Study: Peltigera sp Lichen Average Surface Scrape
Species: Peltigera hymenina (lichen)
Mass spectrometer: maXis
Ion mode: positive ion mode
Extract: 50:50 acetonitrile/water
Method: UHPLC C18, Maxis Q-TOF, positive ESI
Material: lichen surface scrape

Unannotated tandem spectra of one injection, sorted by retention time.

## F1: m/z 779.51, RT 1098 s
major [40-100%]: m/z 779.51
moderate [10-40%]: m/z 118.12, 226.95, 777.59
minor [0-10%]: m/z 88.90, 128.06, 145.05, 158.96, 184.08, 251.21, 300.94, 336.36, 338.82, 365.27, 371.17, 382.31, 461.18, 470.36, 497.31, 517.34, 522.81, 527.42, 569.29, 685.04, 727.67, 779.62, 779.68, 779.72

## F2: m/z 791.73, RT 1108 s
major [40-100%]: m/z 791.72
minor [0-10%]: m/z 119.71, 226.95, 314.35, 320.71, 329.17, 376.31, 377.32, 401.32, 401.93, 430.91, 455.32, 456.31, 462.02, 481.86, 492.61, 499.36, 524.84, 542.41, 572.68, 581.39, 617.33, 658.48, 737.63, 773.71, 788.65, 789.72, 791.54

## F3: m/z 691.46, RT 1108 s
major [40-100%]: m/z 691.46
moderate [10-40%]: m/z 265.96, 671.63, 672.64, 673.64, 689.65, 691.65
minor [0-10%]: m/z 59.23, 104.66, 116.14, 148.12, 159.96, 226.94, 259.47, 271.92, 377.31, 457.32, 490.39, 509.75, 534.47, 560.11, 578.85, 645.44, 671.58, 687.43, 688.68, 689.47, 689.52

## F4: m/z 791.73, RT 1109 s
major [40-100%]: m/z 791.72
minor [0-10%]: m/z 64.24, 117.37, 158.96, 226.95, 227.95, 274.53, 295.16, 315.15, 324.11, 335.26, 360.33, 374.13, 379.31, 455.31, 456.31, 521.22, 537.41, 539.42, 541.42, 580.35, 596.46, 604.76, 716.63, 736.67, 769.22, 789.70, 791.34

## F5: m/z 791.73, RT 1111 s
major [40-100%]: m/z 791.72
moderate [10-40%]: m/z 455.31, 456.32
minor [0-10%]: m/z 97.42, 184.89, 315.15, 336.93, 360.32, 362.92, 377.32, 423.12, 434.43, 439.15, 452.39, 458.30, 465.38, 473.33, 515.88, 536.35, 541.48, 552.73, 590.16, 630.99, 733.63, 777.69, 789.62, 789.69, 791.50

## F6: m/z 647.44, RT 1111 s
major [40-100%]: m/z 647.43
minor [0-10%]: m/z 48.49, 135.27, 159.04, 184.07, 221.21, 238.90, 293.18, 308.77, 309.21, 310.93, 340.36, 341.17, 341.35, 358.59, 360.32, 360.87, 376.31, 389.21, 411.28, 416.31, 430.92, 447.17, 578.25, 588.85, 629.55, 644.57, 647.57

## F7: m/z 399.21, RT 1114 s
major [40-100%]: m/z 399.21
moderate [10-40%]: m/z 338.34, 339.34
minor [0-10%]: m/z 83.55, 97.11, 109.10, 114.10, 135.12, 149.06, 156.14, 184.16, 189.77, 191.19, 198.18, 208.11, 237.23, 240.23, 271.60, 280.29, 300.80, 321.31, 340.35, 357.14, 358.51, 395.74, 397.30, 399.32, 399.53

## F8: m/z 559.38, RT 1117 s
major [40-100%]: m/z 559.38
moderate [10-40%]: m/z 223.09, 226.95, 536.96, 557.29, 557.40, 559.14, 559.28, 559.50
minor [0-10%]: m/z 124.97, 158.96, 216.91, 238.82, 299.29, 303.14, 329.38, 360.32, 364.35, 383.23, 421.35, 493.14, 497.43, 516.51, 538.39, 539.44, 543.52, 545.34, 557.68

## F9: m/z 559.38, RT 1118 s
major [40-100%]: m/z 559.13, 559.38
moderate [10-40%]: m/z 226.96
minor [0-10%]: m/z 121.07, 151.14, 152.30, 204.12, 205.04, 206.76, 221.08, 224.98, 254.17, 286.21, 289.16, 333.24, 338.34, 352.88, 353.41, 427.29, 428.27, 469.93, 470.98, 526.33, 540.51, 557.34, 557.39, 557.48, 559.51

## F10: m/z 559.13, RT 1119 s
major [40-100%]: m/z 559.13, 559.38
minor [0-10%]: m/z 102.35, 200.01, 211.09, 217.10, 226.94, 247.49, 269.94, 275.17, 283.27, 294.15, 356.34, 358.07, 384.27, 397.36, 425.12, 469.11, 487.03, 513.38, 516.39, 539.35, 540.16, 549.00, 557.46, 558.96, 559.04, 559.52

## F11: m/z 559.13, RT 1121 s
major [40-100%]: m/z 559.13, 559.38
minor [0-10%]: m/z 174.41, 178.76, 181.17, 221.64, 225.06, 226.95, 258.08, 285.62, 289.17, 298.14, 330.83, 349.97, 353.22, 360.34, 372.10, 396.69, 399.35, 459.37, 518.62, 519.00, 520.89, 535.36, 550.62, 553.19, 559.05, 559.50

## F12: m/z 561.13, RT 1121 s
major [40-100%]: m/z 559.13, 559.38
moderate [10-40%]: m/z 561.13
minor [0-10%]: m/z 97.46, 122.82, 123.11, 158.97, 217.11, 226.95, 270.98, 294.95, 425.13, 477.89, 482.57, 484.90, 499.40, 513.37, 515.46, 529.84, 541.02, 544.77, 545.49, 551.88, 552.24, 554.22, 559.51, 561.03, 561.38

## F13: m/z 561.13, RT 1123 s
major [40-100%]: m/z 559.13, 559.38, 561.13
moderate [10-40%]: m/z 559.51, 561.39
minor [0-10%]: m/z 129.99, 148.97, 162.11, 163.15, 212.24, 212.98, 216.93, 218.92, 282.18, 307.65, 323.20, 344.98, 354.23, 417.87, 429.76, 437.15, 471.33, 513.38, 545.39, 555.87, 557.47, 558.36, 558.42

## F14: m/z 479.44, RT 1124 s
major [40-100%]: m/z 461.43, 479.44
moderate [10-40%]: m/z 321.32, 421.36, 462.43
minor [0-10%]: m/z 133.97, 143.22, 173.08, 184.19, 198.13, 204.34, 217.11, 221.15, 225.14, 229.04, 237.96, 267.18, 278.22, 403.44, 410.35, 422.35, 423.35, 438.85, 441.31, 461.21, 462.33, 464.44, 477.43

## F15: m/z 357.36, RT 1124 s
major [40-100%]: m/z 101.04, 118.20, 154.82, 185.12, 197.08, 220.96, 313.31, 330.07, 333.28, 338.30, 338.34, 351.78, 357.14, 357.29

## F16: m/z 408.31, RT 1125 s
major [40-100%]: m/z 221.17, 250.18, 266.17
moderate [10-40%]: m/z 136.07, 150.09, 164.11, 165.11, 178.12, 179.12, 206.15, 220.17, 235.19, 236.16, 248.16, 248.20, 249.20, 264.19, 267.18, 278.21, 362.30, 406.29
minor [0-10%]: m/z 154.08, 160.24, 161.15, 235.83, 237.16, 251.18, 294.20

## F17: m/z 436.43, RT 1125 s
major [40-100%]: m/z 339.34, 357.35, 358.36
moderate [10-40%]: m/z 179.11, 196.76, 301.29, 302.28, 315.30, 319.30, 320.88, 340.35, 359.35, 371.16, 413.40, 421.35, 436.43
minor [0-10%]: m/z 94.38, 100.08, 100.36, 119.09, 132.98, 155.13, 239.24, 285.33, 309.37, 401.27, 424.54, 428.12

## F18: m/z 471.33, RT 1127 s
major [40-100%]: m/z 471.33
minor [0-10%]: m/z 51.75, 84.29, 121.67, 142.69, 169.03, 186.90, 197.97, 219.10, 265.96, 270.98, 289.24, 309.78, 340.27, 347.74, 403.34, 404.27, 406.33, 421.46, 425.33, 428.28, 440.39, 454.44, 468.27, 468.34, 468.80, 469.42, 469.75

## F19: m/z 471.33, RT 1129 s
major [40-100%]: m/z 471.33
moderate [10-40%]: m/z 226.95, 469.25
minor [0-10%]: m/z 55.89, 108.03, 119.05, 129.99, 172.11, 193.08, 200.96, 227.38, 265.96, 266.19, 293.73, 317.29, 327.11, 378.60, 382.25, 402.16, 403.23, 404.91, 405.31, 409.12, 427.28, 438.28, 470.93, 471.08, 471.21

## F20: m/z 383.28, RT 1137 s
major [40-100%]: m/z 383.28
minor [0-10%]: m/z 108.38, 115.96, 144.97, 152.18, 184.89, 190.70, 247.09, 252.86, 269.86, 271.03, 297.96, 301.14, 325.95, 333.19, 343.27, 349.39, 350.73, 354.31, 358.85, 368.28, 372.40, 376.34, 381.19, 381.23, 381.29, 381.34, 383.16

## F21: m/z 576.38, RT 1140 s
major [40-100%]: m/z 573.43, 576.39
moderate [10-40%]: m/z 158.96, 173.07, 221.18, 226.95, 250.18, 306.89, 408.31, 437.19, 442.87, 559.51, 570.44, 573.28, 573.40, 573.51, 574.38, 574.41, 576.49
minor [0-10%]: m/z 197.98, 224.46, 236.15, 265.95, 409.32, 430.93, 571.41, 573.73, 573.92

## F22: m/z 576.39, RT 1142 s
major [40-100%]: m/z 576.39
moderate [10-40%]: m/z 250.18, 301.21, 318.19, 363.22, 524.07, 560.51, 573.40, 573.51, 574.40
minor [0-10%]: m/z 104.08, 118.67, 181.08, 190.99, 193.17, 196.93, 226.95, 261.13, 394.77, 408.31, 420.69, 438.89, 440.16, 442.86, 537.44, 559.46, 573.34, 576.26

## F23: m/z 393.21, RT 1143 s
major [40-100%]: m/z 393.21
moderate [10-40%]: m/z 313.17, 393.30
minor [0-10%]: m/z 86.73, 88.19, 126.46, 138.53, 163.15, 171.00, 179.26, 205.02, 257.55, 258.12, 261.12, 262.12, 263.14, 300.54, 309.51, 311.32, 330.25, 331.18, 332.63, 333.17, 367.21, 384.28, 389.11, 390.21, 391.29

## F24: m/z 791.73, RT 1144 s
major [40-100%]: m/z 791.72
minor [0-10%]: m/z 158.96, 207.15, 217.11, 221.17, 226.95, 250.18, 251.18, 266.17, 301.21, 379.30, 408.30, 409.31, 430.90, 455.32, 539.44, 650.91, 745.98, 776.65, 788.61, 788.70, 789.42, 789.54, 789.59, 789.68, 791.45, 791.48, 791.59

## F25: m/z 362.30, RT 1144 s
major [40-100%]: m/z 226.95, 360.32
moderate [10-40%]: m/z 158.96, 177.16, 199.23, 211.49, 362.30
minor [0-10%]: m/z 135.40, 144.61, 149.03, 155.01, 159.66, 171.33, 178.93, 209.47, 217.05, 223.11, 257.19, 291.23, 294.93, 301.20, 343.22, 355.55, 360.11, 360.17, 360.24, 362.19, 362.34

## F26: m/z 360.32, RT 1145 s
major [40-100%]: m/z 360.32
moderate [10-40%]: m/z 158.96
minor [0-10%]: m/z 83.49, 86.13, 109.97, 116.98, 139.72, 153.22, 177.17, 184.85, 207.53, 226.95, 275.76, 284.19, 301.21, 302.20, 319.24, 339.79, 358.15, 358.30, 358.36, 360.21, 360.41

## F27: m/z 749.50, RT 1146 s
major [40-100%]: m/z 749.50
moderate [10-40%]: m/z 745.70, 746.72
minor [0-10%]: m/z 107.09, 123.09, 135.01, 197.08, 200.63, 226.96, 242.05, 266.16, 360.32, 362.00, 408.31, 448.31, 494.44, 613.34, 613.39, 655.70, 674.55, 687.90, 700.81, 705.90, 728.58, 734.03, 747.70, 749.62, 749.66

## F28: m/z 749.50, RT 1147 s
major [40-100%]: m/z 749.50
moderate [10-40%]: m/z 226.95, 234.15, 401.94, 465.31, 472.97, 747.59, 749.39
minor [0-10%]: m/z 158.96, 178.11, 206.15, 217.10, 236.16, 252.88, 311.93, 344.99, 369.17, 408.13, 413.26, 437.19, 557.51, 576.77, 651.85, 690.41, 743.47, 745.54, 746.76, 749.68

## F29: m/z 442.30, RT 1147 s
major [40-100%]: m/z 442.30
moderate [10-40%]: m/z 91.45, 158.96, 173.07, 184.00, 188.98, 207.74, 220.38, 226.95, 268.99, 305.96, 315.22, 328.22, 330.30, 338.21, 357.36, 371.18, 383.31, 385.49, 392.25, 394.25, 400.62, 401.27, 401.30, 423.30, 434.26, 439.27, 440.40

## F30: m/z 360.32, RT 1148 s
major [40-100%]: m/z 360.32
moderate [10-40%]: m/z 226.95
minor [0-10%]: m/z 53.89, 69.80, 90.97, 148.73, 149.42, 158.96, 171.81, 179.00, 223.99, 226.60, 257.81, 268.67, 293.64, 294.94, 303.79, 315.71, 317.10, 318.96, 319.12, 331.27, 341.06, 348.31, 357.17, 358.14, 360.18, 360.22

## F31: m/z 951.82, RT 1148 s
major [40-100%]: m/z 951.82
moderate [10-40%]: m/z 226.95, 461.43, 539.41, 754.84
minor [0-10%]: m/z 104.48, 197.98, 213.64, 217.09, 270.97, 298.92, 321.34, 329.24, 362.90, 391.35, 430.90, 446.88, 464.31, 515.39, 612.51, 615.61, 618.85, 671.46, 676.50, 719.27, 868.35, 948.56, 949.80

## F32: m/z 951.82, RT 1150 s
major [40-100%]: m/z 226.95, 951.81
moderate [10-40%]: m/z 158.97, 244.97, 262.14, 270.98, 312.31, 321.32, 362.93, 408.24, 408.35, 463.30, 579.45, 664.26, 711.59, 728.82, 880.81, 949.80
minor [0-10%]: m/z 252.81, 308.88, 425.89, 430.91, 457.28, 541.39, 575.45, 758.97, 931.76, 947.66

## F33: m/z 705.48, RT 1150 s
major [40-100%]: m/z 705.47
moderate [10-40%]: m/z 158.96, 226.95, 301.21, 362.92, 430.92, 431.92, 703.63
minor [0-10%]: m/z 173.07, 187.28, 203.42, 217.10, 247.13, 271.00, 365.14, 365.28, 367.31, 372.16, 472.05, 556.39, 593.37, 681.48, 685.66, 686.47, 687.67, 702.38, 703.37, 705.37

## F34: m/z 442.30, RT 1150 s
major [40-100%]: m/z 226.96, 439.36, 442.30
moderate [10-40%]: m/z 94.92, 130.99, 135.00, 172.00, 181.29, 196.16, 261.12, 304.18, 304.39, 306.90, 307.24, 309.19, 355.14, 371.17, 374.34, 383.31, 394.32, 395.25, 413.79, 418.24, 422.37, 439.22, 439.27, 439.31, 439.69

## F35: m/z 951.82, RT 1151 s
major [40-100%]: m/z 951.81
moderate [10-40%]: m/z 136.80, 226.95, 244.83, 362.91, 441.29, 463.01, 540.40, 678.88, 846.75
minor [0-10%]: m/z 67.53, 135.00, 216.91, 217.10, 247.25, 296.00, 311.07, 437.19, 470.48, 524.11, 539.37, 557.30, 611.51, 612.40, 641.14, 677.89, 727.33, 881.82

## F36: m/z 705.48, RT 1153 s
major [40-100%]: m/z 226.94, 705.47
moderate [10-40%]: m/z 158.96, 362.92, 430.91, 687.63, 703.56, 705.38
minor [0-10%]: m/z 107.97, 133.07, 137.00, 281.17, 291.54, 354.85, 364.31, 432.39, 472.36, 491.49, 498.91, 504.93, 532.49, 606.63, 639.04, 685.66, 688.66, 702.41, 703.65, 705.67

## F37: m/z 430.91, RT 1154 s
major [40-100%]: m/z 226.95
moderate [10-40%]: m/z 74.72, 158.96, 184.89, 428.30, 428.33
minor [0-10%]: m/z 148.41, 149.02, 227.97, 270.82, 291.11, 301.29, 311.29, 312.29, 329.16, 362.92, 390.95, 428.04, 429.37, 431.28

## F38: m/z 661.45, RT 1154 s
major [40-100%]: m/z 354.33, 661.45
moderate [10-40%]: m/z 184.89, 355.34, 661.58
minor [0-10%]: m/z 158.96, 228.26, 252.88, 262.18, 272.19, 325.86, 361.23, 367.66, 411.19, 456.83, 506.44, 535.79, 568.43, 593.83, 595.33, 627.39, 639.52, 657.91, 658.54, 658.92, 659.48, 659.49, 661.36

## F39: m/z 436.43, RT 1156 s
major [40-100%]: m/z 357.35, 358.36
moderate [10-40%]: m/z 157.14, 301.29, 315.31, 339.34, 371.16, 436.43
minor [0-10%]: m/z 47.22, 90.83, 113.08, 122.05, 142.19, 148.82, 155.12, 169.20, 184.21, 217.11, 258.23, 283.28, 292.18, 300.98, 319.31, 333.31, 340.34, 359.36, 374.24, 414.41

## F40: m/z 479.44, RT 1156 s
major [40-100%]: m/z 461.43, 479.44
moderate [10-40%]: m/z 321.33, 322.33, 421.36, 422.37, 423.37, 441.30, 462.42
minor [0-10%]: m/z 102.67, 114.23, 119.10, 125.11, 209.11, 211.10, 212.14, 219.57, 243.94, 276.56, 344.14, 371.23, 389.10, 442.30, 464.43, 477.19, 477.40, 477.44, 477.77

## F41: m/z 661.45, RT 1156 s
major [40-100%]: m/z 661.45
moderate [10-40%]: m/z 354.34, 355.34, 478.40, 495.25, 643.61, 645.60, 658.41, 659.58, 661.59
minor [0-10%]: m/z 129.99, 173.07, 284.24, 310.31, 320.86, 356.33, 450.84, 453.10, 588.10, 595.31, 600.24, 611.32, 616.44, 644.58, 644.66, 645.44, 658.37, 659.48

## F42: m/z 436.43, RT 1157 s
major [40-100%]: m/z 357.36
moderate [10-40%]: m/z 301.29, 319.30, 339.35, 358.36, 375.36, 413.41, 436.43
minor [0-10%]: m/z 78.89, 79.75, 97.05, 97.10, 111.11, 127.15, 197.71, 226.38, 283.28, 284.29, 300.96, 303.29, 340.34, 359.36, 381.37, 395.40, 414.42, 421.35, 425.90, 433.32

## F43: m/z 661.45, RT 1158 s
major [40-100%]: m/z 661.45
moderate [10-40%]: m/z 217.10, 354.34, 505.46, 643.60, 644.60, 645.60, 661.59
minor [0-10%]: m/z 128.95, 180.60, 201.67, 226.95, 246.44, 246.92, 250.20, 266.18, 301.14, 385.24, 430.92, 472.76, 556.88, 591.49, 633.22, 636.49, 637.49, 645.56, 659.35, 659.43

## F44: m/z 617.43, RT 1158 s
major [40-100%]: m/z 617.43
moderate [10-40%]: m/z 217.11, 226.95, 615.56
minor [0-10%]: m/z 51.07, 163.77, 178.09, 183.08, 208.14, 211.04, 219.14, 227.30, 265.97, 272.21, 361.65, 371.16, 399.18, 448.05, 481.15, 571.47, 574.84, 601.53, 610.04, 613.92, 614.35, 614.60, 617.56, 617.63

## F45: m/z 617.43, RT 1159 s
major [40-100%]: m/z 617.43
moderate [10-40%]: m/z 173.07
minor [0-10%]: m/z 129.99, 216.94, 233.93, 259.22, 310.30, 347.96, 356.20, 388.17, 401.94, 412.77, 463.42, 481.14, 497.40, 507.43, 526.97, 565.37, 574.30, 597.53, 599.52, 613.90, 614.57, 614.81, 615.28, 615.49, 615.58, 617.57

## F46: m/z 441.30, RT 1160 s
major [40-100%]: m/z 441.30
moderate [10-40%]: m/z 359.36, 439.23
minor [0-10%]: m/z 135.22, 158.96, 194.66, 218.91, 220.08, 239.33, 254.87, 262.71, 265.97, 298.54, 319.29, 340.36, 373.17, 378.70, 385.22, 393.84, 416.86, 422.37, 429.78, 438.76, 439.15, 439.28, 439.35, 439.39, 441.39

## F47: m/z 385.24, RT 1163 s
major [40-100%]: m/z 385.24
minor [0-10%]: m/z 66.36, 107.96, 138.37, 148.41, 151.74, 166.27, 171.01, 172.12, 226.95, 243.12, 267.18, 268.00, 282.05, 287.12, 295.93, 317.14, 330.48, 337.03, 338.60, 342.35, 352.30, 356.08, 366.71, 371.23, 375.17, 383.31, 385.17

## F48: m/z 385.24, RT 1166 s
major [40-100%]: m/z 385.23
moderate [10-40%]: m/z 173.08, 348.52, 356.96, 383.28, 383.31
minor [0-10%]: m/z 45.07, 66.43, 151.41, 161.17, 184.97, 189.21, 205.11, 245.37, 248.85, 252.88, 266.55, 278.47, 286.15, 287.12, 301.85, 315.09, 324.34, 349.21, 366.37, 371.22, 382.37, 385.34

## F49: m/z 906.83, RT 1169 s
major [40-100%]: m/z 226.95
moderate [10-40%]: m/z 362.93, 430.90, 439.82, 489.46, 498.90, 539.38, 566.89, 634.86, 685.44, 702.85, 770.85, 771.86, 816.76, 903.79, 903.84, 904.39, 904.82, 906.81
minor [0-10%]: m/z 161.02, 226.87, 281.06, 408.21, 455.28, 473.91, 612.44, 838.84, 838.99

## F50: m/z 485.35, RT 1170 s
major [40-100%]: m/z 485.34
moderate [10-40%]: m/z 441.30, 442.29
minor [0-10%]: m/z 122.06, 176.47, 194.77, 226.95, 257.61, 282.19, 282.96, 317.42, 389.37, 422.13, 441.14, 443.30, 455.78, 476.37, 479.44, 480.44, 481.43, 481.83, 482.26, 482.32, 482.45, 483.28, 483.34, 483.37, 485.24

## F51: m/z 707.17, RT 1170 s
major [40-100%]: m/z 707.17
moderate [10-40%]: m/z 226.95, 703.64, 705.47
minor [0-10%]: m/z 150.13, 158.97, 217.12, 228.95, 249.21, 256.46, 291.15, 299.07, 301.22, 325.89, 356.68, 362.93, 447.71, 451.39, 507.13, 672.43, 686.60, 689.64, 703.56, 704.46, 705.67, 706.84, 707.36, 707.48
